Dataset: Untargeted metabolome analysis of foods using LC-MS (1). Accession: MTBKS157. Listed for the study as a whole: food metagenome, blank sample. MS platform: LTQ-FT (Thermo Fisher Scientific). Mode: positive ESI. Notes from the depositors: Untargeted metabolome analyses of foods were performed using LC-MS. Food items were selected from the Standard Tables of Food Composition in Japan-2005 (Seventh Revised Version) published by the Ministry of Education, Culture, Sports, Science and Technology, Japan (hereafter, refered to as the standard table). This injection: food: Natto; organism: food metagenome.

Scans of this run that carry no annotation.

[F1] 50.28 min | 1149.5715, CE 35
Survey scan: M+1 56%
strong (>30%): 468.2526 612.1690 664.6778 922.3403 924.3724 931.5005 937.0950 956.3912 966.5461 986.8878 1000.7273 1058.4808 1127.7152 1132.4398
medium (5-30%): 837.3077 839.7314 890.3268 1119.8286

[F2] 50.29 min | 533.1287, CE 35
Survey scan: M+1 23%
strong (>30%): 271.0931 272.0896 273.0815
medium (5-30%): 516.2545 517.2053

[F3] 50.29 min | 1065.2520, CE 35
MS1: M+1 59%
strong (>30%): 855.6344 862.4391 905.4139 951.5825 1020.2427
medium (5-30%): 421.3035 458.1320 572.8994 656.3541 686.3020 723.8459 900.9419 934.5386 945.7388 982.0076 1011.5063 1046.6382 1048.1189

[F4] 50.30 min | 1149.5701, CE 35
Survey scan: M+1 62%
strong (>30%): 847.6110 858.4797 873.6619 920.6500 980.2395 998.9500 1000.6509 1004.8188 1017.3322 1018.5146 1037.7252 1041.4143 1063.5447 1066.6088 1068.7161 1093.3943 1103.3519 1124.3843

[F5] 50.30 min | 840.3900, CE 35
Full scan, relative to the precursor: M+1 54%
strong (>30%): 578.3498
medium (5-30%): 374.2347 532.1725 550.3292 560.4055

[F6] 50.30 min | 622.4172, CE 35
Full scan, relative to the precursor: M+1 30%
strong (>30%): 210.9452 326.1602 473.2504 491.2119 507.3144
medium (5-30%): 297.2910 337.2899 344.0891 360.1742 380.2012 393.9352 439.2417 445.2251 456.9606 490.0972 508.8619 548.7993 604.4567

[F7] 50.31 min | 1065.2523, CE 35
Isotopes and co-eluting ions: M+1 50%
strong (>30%): 638.5285 666.2634 672.3412 802.0067 844.5645 862.6305 933.7323 948.2637 952.7084 963.6846 1002.3748 1021.8799 1028.3223 1047.7483
medium (5-30%): 800.0558 899.4152 951.4396 1046.8605

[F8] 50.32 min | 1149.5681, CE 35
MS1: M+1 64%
strong (>30%): 700.0967 703.2432 747.4529 796.6324 820.5779 996.8044 1084.5787 1117.9250 1132.1814 1133.4543
medium (5-30%): 423.9080 458.2798 637.3878 708.7083 963.7012 1002.6954 1049.2542 1103.9012

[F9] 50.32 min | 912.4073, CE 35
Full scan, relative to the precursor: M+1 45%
strong (>30%): 732.3438 733.3301
medium (5-30%): 499.1760 500.1976 501.3323 556.3821 572.2549 573.2847 600.2980 601.3459 602.3773 686.5919 687.4362 704.4792 705.3476 731.2376 895.3564 896.3752

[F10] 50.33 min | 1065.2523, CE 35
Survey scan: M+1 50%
strong (>30%): 638.9202 660.2038 669.7349 683.4392 719.3584 724.7057 838.5612 874.6942 921.4913 953.5756 958.3485 974.2084 1047.5752
medium (5-30%): 534.6058 607.8730 770.7983 858.1051 1004.4265

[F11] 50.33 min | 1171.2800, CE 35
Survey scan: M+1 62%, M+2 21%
strong (>30%): 397.4840 650.7068 685.5157 770.1150 803.4525 804.9338 833.5710 853.5844 864.5494 892.2601 917.4579 967.5441 1006.6249 1007.6658 1058.7709 1071.4275 1080.2649 1152.4847

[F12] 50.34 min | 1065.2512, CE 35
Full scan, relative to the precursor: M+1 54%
strong (>30%): 612.5250 628.2252 647.6682 665.9392 666.6547 748.6531 844.7822 850.6448 862.7273 865.6710 871.5533 904.3112 933.6409 942.4689 955.4607 986.6067 1029.5308 1034.5448

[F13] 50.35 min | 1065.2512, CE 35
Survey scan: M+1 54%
strong (>30%): 445.3045 464.3487 599.7098 654.5005 667.3239 687.5648 748.3829 800.0266 820.7590 831.2943 835.6815 874.8695 884.5021 976.6276 1008.1232 1046.6168 1047.4919 1049.4730

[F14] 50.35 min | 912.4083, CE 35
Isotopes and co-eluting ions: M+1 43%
strong (>30%): 601.3161 731.5208 732.3781 733.3430
medium (5-30%): 500.1826 501.2082 572.2670 573.3629 600.3262 602.2665 686.3797 687.3973 704.2394 705.3887 714.4321 743.4081 895.4481 896.4633

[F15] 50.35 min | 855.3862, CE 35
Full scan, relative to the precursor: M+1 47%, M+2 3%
strong (>30%): 674.2411
medium (5-30%): 515.2910 543.2802 575.1481 598.3258 629.3062 646.4077 685.2142 837.3538
weak (<5%): 499.2967

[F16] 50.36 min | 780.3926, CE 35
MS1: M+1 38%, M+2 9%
strong (>30%): 528.1194 634.0654 649.2436 762.5419 764.4993
medium (5-30%): 258.2509 394.4481 453.2009 515.4268 548.6287 586.0394 621.7796 631.0058 666.5984 680.4609 682.6012 736.5058 763.5212

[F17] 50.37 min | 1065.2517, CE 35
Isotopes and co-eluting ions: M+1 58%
strong (>30%): 439.3203 667.3597 702.2642 716.4432 723.1843 737.4281 766.7877 813.8894 845.1750 847.6768 861.5493 863.6208 934.4691 953.4113 984.0896 1030.8059 1047.5398 1049.5795

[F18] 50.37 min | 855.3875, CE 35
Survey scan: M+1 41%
strong (>30%): 674.2769
medium (5-30%): 515.2267 543.2162 575.2221 598.4294 629.3384 646.3912 685.3456 708.2779 836.8087 837.4791 838.4841
weak (<5%): 318.1244 482.4390 498.0886 668.0901 743.4671 811.3385

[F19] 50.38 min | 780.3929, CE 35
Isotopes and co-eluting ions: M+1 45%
strong (>30%): 550.3949 631.2751 649.3123
medium (5-30%): 329.1026 514.2766 546.2122 574.0992 621.4037 667.4814
weak (<5%): 315.9834 369.4256 532.2138 549.2596 630.5339 665.3531 756.6417 761.8220 762.4349

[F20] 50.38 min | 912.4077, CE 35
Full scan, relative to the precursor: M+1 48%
strong (>30%): 601.3221 732.3224 733.3157
medium (5-30%): 499.0953 500.2740 501.3078 572.3284 573.3519 600.2347 602.3777 686.2969 687.3400 704.4313 705.4756 715.3749 731.4715 895.3451 896.4701

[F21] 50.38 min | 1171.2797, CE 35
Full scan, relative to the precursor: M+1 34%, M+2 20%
strong (>30%): 508.2415 568.4921 839.6954 874.0281 890.7607 903.8553 910.1482 911.5471 924.4027 942.3618 947.6713 949.6603 995.5997 1039.0984 1061.6514 1093.8203 1127.5219 1149.6677

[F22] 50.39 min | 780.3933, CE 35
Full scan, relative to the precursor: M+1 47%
strong (>30%): 649.3176
medium (5-30%): 532.2643 550.2449 621.3922 631.2650 762.3845
weak (<5%): 522.2599

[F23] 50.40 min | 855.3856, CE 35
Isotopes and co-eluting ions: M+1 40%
strong (>30%): 674.2421
medium (5-30%): 499.2386 515.0575 543.2838 575.0688 598.2525 646.4204 685.3235 837.5220
weak (<5%): 488.2061 498.2164 629.2844 836.8061

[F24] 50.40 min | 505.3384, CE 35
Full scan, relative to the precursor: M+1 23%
strong (>30%): 227.1081 279.1534 340.1918 374.2478
medium (5-30%): 245.2011 261.1080 295.2156 329.1562 459.3769 487.3174
weak (<5%): 199.1425

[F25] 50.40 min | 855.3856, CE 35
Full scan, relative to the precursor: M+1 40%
strong (>30%): 674.2273 675.3627
medium (5-30%): 488.1979 499.3355 515.2204 530.4178 543.2105 575.1866 646.2759 647.6129 685.2766 766.5403 823.2281 837.4681 838.2634
weak (<5%): 312.1578 576.2689 629.3253

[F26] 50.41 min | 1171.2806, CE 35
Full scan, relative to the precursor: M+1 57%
strong (>30%): 687.7078 764.5645 785.9763 833.7631 871.2815 951.6547 986.7252 1021.6200 1023.5551 1024.9777 1108.4556 1112.4843 1143.1812 1154.2599
medium (5-30%): 831.4431 948.7545 949.6781 1161.9331

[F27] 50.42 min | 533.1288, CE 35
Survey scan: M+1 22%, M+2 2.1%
strong (>30%): 271.0629
weak (<5%): 515.1962

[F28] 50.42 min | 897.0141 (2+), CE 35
strong (>30%): 775.1169 831.3837 831.9966
medium (5-30%): 668.7968 718.5779 725.7096 761.2405 766.2296 782.1153 817.6151 1449.8433 1450.8346 1548.7480 1549.7869
weak (<5%): 727.4816 822.6789

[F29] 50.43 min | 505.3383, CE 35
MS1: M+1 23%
strong (>30%): 227.1120 279.2120 340.1288 374.0702
medium (5-30%): 199.1814 245.2864 261.0655 295.2124 329.1982 487.3146
weak (<5%): 459.1048

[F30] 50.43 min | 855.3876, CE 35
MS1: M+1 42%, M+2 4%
strong (>30%): 674.2569
medium (5-30%): 499.3071 530.3534 543.2819 544.2943 575.0530 576.2131 646.2912 647.5121 675.3347 766.5646 837.3809 838.4184
weak (<5%): 472.3394 504.1689 515.0380 598.3303 599.4391

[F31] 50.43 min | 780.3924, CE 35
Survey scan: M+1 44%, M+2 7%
strong (>30%): 650.3257 763.3784
medium (5-30%): 316.1139 523.5114 538.4401 551.4437 554.3452 599.4399 614.3487 631.4131 632.3144 633.5952 649.2682 745.4282 762.7164 764.3937
weak (<5%): 537.3886 681.6760

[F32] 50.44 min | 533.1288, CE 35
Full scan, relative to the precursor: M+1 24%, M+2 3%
strong (>30%): 271.1049
weak (<5%): 515.1494

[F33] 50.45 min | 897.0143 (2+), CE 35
strong (>30%): 774.8467 831.4228
medium (5-30%): 709.3746 718.3959 725.3469 781.8477 784.0319 822.4993 878.4589 1449.8250 1548.8041
weak (<5%): 668.7488 719.4167 761.0525 765.5355 817.2950 1336.8347 1768.5583

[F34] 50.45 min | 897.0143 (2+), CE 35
strong (>30%): 775.1204 831.6553
medium (5-30%): 661.9468 669.1351 718.5617 725.3458 726.0297 766.1772 782.0955 1449.6730 1450.7321 1548.8527
weak (<5%): 760.8796 784.1232 817.2794 818.0444 1549.8248

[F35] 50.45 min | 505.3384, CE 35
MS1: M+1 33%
strong (>30%): 227.0605 279.1865 340.1887 374.1541
medium (5-30%): 199.2133 245.2539 261.1418 295.2054 329.2299 459.3625 487.3253

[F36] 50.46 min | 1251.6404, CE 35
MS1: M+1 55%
strong (>30%): 688.4731 826.5138 937.7189 1002.5369 1068.8840 1105.3231 1118.3376 1163.6802 1179.7633 1209.7834 1233.5419
medium (5-30%): 419.2733 860.7064 868.9069 1120.3086 1137.6782 1230.4175 1234.8052

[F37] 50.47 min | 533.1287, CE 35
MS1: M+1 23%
strong (>30%): 271.0985
weak (<5%): 515.1617

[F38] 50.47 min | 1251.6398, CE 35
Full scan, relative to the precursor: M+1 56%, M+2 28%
strong (>30%): 593.3307 683.3277 822.3263 824.2970 836.2411 860.3644 883.4908 919.4606 954.4507 1030.7750 1033.6975 1105.4008 1110.5161 1152.6693 1171.8092 1188.5850 1212.4558 1233.8794

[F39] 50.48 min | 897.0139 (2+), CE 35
strong (>30%): 718.6149 774.8421 775.4517 831.5965
medium (5-30%): 725.5987 727.6949 760.8835 765.8222 766.5737 781.9478 817.5870 1449.8197 1450.8939 1548.8109
weak (<5%): 661.9109 669.0412 879.1830 1336.7728

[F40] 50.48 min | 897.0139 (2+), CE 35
strong (>30%): 580.4242 718.2426 774.7939 787.7718 831.5439 1771.5074
medium (5-30%): 431.3090 472.6696 556.3162 562.2234 598.4835 731.5639 749.9543 765.2504 778.5769 828.6689 879.5585 1787.5138

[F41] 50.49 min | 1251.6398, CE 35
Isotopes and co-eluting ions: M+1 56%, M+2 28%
strong (>30%): 778.5623 813.3796 821.1304 830.4229 936.5920 1042.1311 1051.3867 1119.2129 1129.1072 1129.9489 1135.0686 1136.0493 1137.0073 1138.8516 1155.7811 1166.7043 1209.2753 1234.8496

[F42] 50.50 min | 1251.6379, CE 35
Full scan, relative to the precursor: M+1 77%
strong (>30%): 402.4407 462.3453 834.6961 858.7286 1111.1758 1136.3519 1152.7222
medium (5-30%): 410.9832 726.3041 837.7169 899.7372 1039.6326 1138.7087 1152.1084 1233.7708

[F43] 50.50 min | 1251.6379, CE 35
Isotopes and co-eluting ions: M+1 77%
strong (>30%): 629.4139 690.1071 871.8804 890.6163 949.6425 952.7781 957.6808 974.9082 983.1047 1003.2733 1014.1504 1039.6211 1112.3843 1113.4514 1114.4972 1164.1796 1211.3855 1234.7937

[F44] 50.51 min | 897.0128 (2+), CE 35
strong (>30%): 564.2673 741.3809 774.9285 779.4642 790.3711 831.5140 1775.3635
medium (5-30%): 618.5248 750.2780 751.7170 765.4271 808.3653 849.2731 855.2448 940.6604 994.4219 1028.4127 1703.6844

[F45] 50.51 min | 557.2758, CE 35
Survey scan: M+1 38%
strong (>30%): 442.1127
medium (5-30%): 263.1432 295.1524 397.2870 425.1962 538.2648
weak (<5%): 312.1450 426.1971 539.3456

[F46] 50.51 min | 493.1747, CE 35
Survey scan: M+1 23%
strong (>30%): 320.2271
medium (5-30%): 187.9817 205.0824 422.2705 474.3830 475.2335
weak (<5%): 278.8093 435.6740

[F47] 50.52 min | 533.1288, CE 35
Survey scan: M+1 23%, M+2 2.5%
strong (>30%): 271.0758
medium (5-30%): 272.0916
weak (<5%): 515.1615

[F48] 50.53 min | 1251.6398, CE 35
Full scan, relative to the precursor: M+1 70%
strong (>30%): 485.2688 952.1074 988.3989 1000.7568 1109.5153 1110.3167 1111.3662 1112.6440 1178.8291 1220.6030 1223.8936 1234.1145
medium (5-30%): 820.5567 823.6192 1007.6713 1018.5452 1163.5847 1235.7192

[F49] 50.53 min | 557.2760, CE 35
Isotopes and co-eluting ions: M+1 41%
strong (>30%): 442.1740
medium (5-30%): 263.1757 295.0531 397.2627 425.1788
weak (<5%): 539.3006

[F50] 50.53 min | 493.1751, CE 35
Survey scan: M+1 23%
strong (>30%): 320.1920
medium (5-30%): 205.0639 359.8927 474.4770 475.2761
weak (<5%): 302.2828 309.9514 329.8871 333.2949 350.3448 375.2938

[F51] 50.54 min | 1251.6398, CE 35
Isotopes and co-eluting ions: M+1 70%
strong (>30%): 882.8839 957.0588 975.6250 1038.9280 1096.3855 1102.8237 1155.9866 1162.3286 1180.4409 1186.0393 1187.3602 1190.4353 1192.9912 1210.2700 1231.9836 1234.5349 1235.5898 1240.7694

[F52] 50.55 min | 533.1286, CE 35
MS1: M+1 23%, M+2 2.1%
strong (>30%): 271.0815
medium (5-30%): 272.1324
weak (<5%): 515.1468

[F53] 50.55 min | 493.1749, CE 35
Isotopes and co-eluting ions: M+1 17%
strong (>30%): 320.1560
medium (5-30%): 188.1161 205.1014 302.2046 447.1523 475.2422

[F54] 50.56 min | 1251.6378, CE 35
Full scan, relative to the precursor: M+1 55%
strong (>30%): 550.0952 750.8663 817.6762 830.3280 878.1831 891.5171 902.7917 941.4327 993.3719 1012.0096 1016.9059 1040.8311 1084.8340 1094.8064 1125.5750 1195.9736 1206.9319 1235.3081

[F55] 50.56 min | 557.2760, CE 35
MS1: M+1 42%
strong (>30%): 442.1280
medium (5-30%): 263.1796 295.0278 397.1965 425.1441
weak (<5%): 539.4070

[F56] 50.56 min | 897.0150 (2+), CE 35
strong (>30%): 718.8372 775.5854 831.9847
medium (5-30%): 662.3112 669.2646 719.4813 725.8144 761.4538 766.5438 774.8270 782.4948 817.9814 823.1022 1450.7861 1451.7963 1549.9154
weak (<5%): 1224.6012 1338.0739

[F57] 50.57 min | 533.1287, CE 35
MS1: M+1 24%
strong (>30%): 271.1168
medium (5-30%): 272.1270
weak (<5%): 515.1761

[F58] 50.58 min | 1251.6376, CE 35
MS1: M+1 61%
strong (>30%): 805.6889 997.8389 1066.4126 1083.8160 1088.6655 1112.4414 1132.8010 1133.6987 1149.0875 1161.5261 1171.1125 1199.3857 1203.3833 1207.6351 1215.7246 1231.4084 1235.2396 1235.9551

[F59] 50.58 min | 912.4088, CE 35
strong (>30%): 600.3530 731.3970
medium (5-30%): 499.2030 555.1047 572.2222 685.1685 703.3826 756.3036 894.3447
weak (<5%): 632.2313 713.4211

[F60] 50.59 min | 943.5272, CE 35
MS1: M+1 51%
strong (>30%): 732.5163 869.2634 925.2141
medium (5-30%): 367.1461 452.8964 576.0744 658.2938 701.0190 713.4767 778.5108 783.4284 792.5512 793.6260 794.5948 808.7324 829.2388 830.5042 880.2299
